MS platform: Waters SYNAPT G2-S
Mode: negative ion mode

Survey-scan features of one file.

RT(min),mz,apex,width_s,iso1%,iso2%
6.70,655.171,4.4e3,5,-,-
6.70,289.086,4.4e3,4,-,-
6.70,345.040,4.1e3,9,-,-
6.70,479.112,3.8e3,5,-,-
6.70,391.119,3.7e3,6,-,-
6.70,327.108,3.6e3,5,-,-
6.72,221.012,1.9e4,7,-,-
6.72,134.060,1.7e4,6,-,-
6.72,801.084,1.2e4,6,35,-
6.72,711.190,9.6e3,4,32,-
6.72,920.181,8.9e3,4,-,-
6.72,588.073,7.7e3,7,29,-
6.72,763.152,7.7e3,3,-,-
6.72,251.140,5.8e3,5,-,-
6.72,582.063,5.4e3,5,-,-
6.72,327.088,5.1e3,6,-,-
6.72,542.084,5.0e3,4,-,-
6.72,624.140,4.1e3,4,42,-
6.72,276.055,3.8e3,9,-,-
6.72,283.097,3.8e3,6,-,-
6.72,942.162,3.6e3,4,-,-
6.74,409.060,2.9e4,7,25,7
6.74,439.072,2.4e4,5,20,-
6.74,365.996,1.3e4,5,-,-
6.74,348.088,1.1e4,6,-,-
6.74,299.162,9.9e3,6,-,-
6.74,413.044,9.7e3,5,-,-
6.74,189.076,8.5e3,6,-,-
6.74,561.120,7.5e3,5,-,-
6.74,528.009,6.8e3,5,-,-
6.74,277.992,6.5e3,5,-,-
6.74,644.054,6.3e3,6,29,-
6.74,441.085,5.8e3,6,-,-
6.74,149.060,5.3e3,6,-,-
6.74,693.125,5.1e3,6,41,-
6.74,759.139,4.9e3,6,-,-
6.74,464.048,4.8e3,4,-,-
6.74,395.095,4.2e3,5,-,-
6.75,664.044,2.5e4,5,28,-
6.75,272.059,2.5e4,6,-,-
